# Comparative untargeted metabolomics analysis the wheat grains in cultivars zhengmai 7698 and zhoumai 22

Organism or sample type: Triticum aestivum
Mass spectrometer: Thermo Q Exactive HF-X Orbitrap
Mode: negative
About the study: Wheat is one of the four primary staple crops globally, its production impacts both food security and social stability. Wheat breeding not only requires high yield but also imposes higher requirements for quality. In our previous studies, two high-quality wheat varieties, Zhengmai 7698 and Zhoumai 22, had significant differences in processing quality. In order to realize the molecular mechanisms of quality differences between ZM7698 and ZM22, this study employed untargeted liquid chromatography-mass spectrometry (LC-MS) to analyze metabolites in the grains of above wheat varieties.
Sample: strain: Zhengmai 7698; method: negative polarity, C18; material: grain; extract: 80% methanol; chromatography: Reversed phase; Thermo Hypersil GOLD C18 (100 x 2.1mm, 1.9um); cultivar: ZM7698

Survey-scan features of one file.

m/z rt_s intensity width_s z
112.895 77 5.9e6 3 -
528.945 77 5.2e6 3 -
586.951 77 3.5e6 3 -
136.891 77 3.1e6 2 -
588.948 77 2.9e6 3 -
266.979 77 2.7e6 3 -
169.985 77 2.6e6 4 -
207.959 77 2.4e6 3 -
320.764 77 2.3e6 3 -
245.034 77 2.3e6 3 -
303.023 77 2.2e6 2 -
318.767 77 2.2e6 2 -
169.019 77 2.1e6 2 -
869.066 77 1.9e6 2 -
406.992 77 1.7e6 3 -
586.035 77 1.7e6 2 -
435.044 77 1.3e6 3 -
246.832 77 1.2e6 2 -
244.835 77 1.2e6 2 -
322.762 77 1.2e6 2 -
429.021 77 1.1e6 3 -
289.979 77 1.1e6 2 -
140.011 77 1.1e6 3 -
548.079 77 1.1e6 3 -
510.974 77 1.1e6 3 -
134.894 78 7.7e6 2 -
513.018 78 6.5e6 4 1
124.006 78 4.6e6 4 -
172.899 78 3.9e6 4 -
132.945 78 2.8e6 3 -
158.846 78 2.5e6 2 -
495.008 78 2.4e6 3 -
287.981 78 2.4e6 3 -
267.963 78 2.2e6 3 -
153.868 78 2.2e6 2 -
634.083 78 1.8e6 3 -
196.811 78 1.5e6 2 -
132.867 78 1.5e6 2 -
562.145 78 1.5e6 3 -
189.988 78 1.5e6 3 -
127.050 78 1.2e6 3 -
134.942 78 1.2e6 3 -
309.077 78 1.1e6 3 -
636.081 78 1.1e6 2 -
277.069 78 8.4e6 3 -
271.104 78 7.7e6 4 1
261.038 78 7.7e6 4 -
193.815 78 4.8e6 3 -
283.067 78 4.0e6 4 -
389.133 78 3.8e6 3 -
366.004 78 3.7e6 2 -
220.032 78 3.5e6 3 -
708.121 78 3.3e6 3 -
279.066 78 3.1e6 3 -
318.976 78 2.9e6 3 -
439.937 78 2.8e6 2 -
710.118 78 2.7e6 3 -
441.935 78 2.5e6 2 -
232.902 78 2.4e6 3 -
368.002 78 2.3e6 2 -
269.088 78 2.2e6 4 -
243.027 78 1.8e6 4 -
316.012 78 1.8e6 2 -
154.927 78 1.6e6 3 -
443.932 78 1.6e6 2 -
657.061 78 1.5e6 3 -
122.984 78 1.5e6 3 -
162.040 78 1.3e6 4 -
378.997 78 1.3e6 2 -
320.971 78 1.2e6 4 -
261.029 78 1.2e6 4 -
257.934 79 5.6e6 2 -
231.027 79 5.1e6 4 -
219.978 79 5.1e6 2 -
171.005 79 4.8e6 4 -
300.049 79 4.5e6 4 -
279.049 79 4.4e6 2 -
184.001 79 4.3e6 3 -
247.059 79 4.2e6 4 -
211.082 79 3.9e6 3 -
228.064 79 3.5e6 4 -
255.072 79 3.4e6 4 -
135.028 79 3.3e6 2 -
307.115 79 2.5e6 4 -
313.125 79 2.5e6 3 -
280.035 79 2.4e6 3 -
367.065 79 2.4e6 3 -
221.468 79 1.8e6 5 -
273.038 79 1.8e6 5 -
259.023 79 1.8e6 5 -
174.045 79 1.7e6 2 -
213.017 79 1.7e6 4 -
418.112 79 1.5e6 2 -
314.110 79 1.3e6 2 -
558.168 79 1.3e6 3 -
110.984 79 1.3e6 2 -
249.056 79 1.2e6 2 -
219.098 79 7.9e6 2 -
355.088 79 7.2e6 6 -
338.066 79 6.6e6 2 -
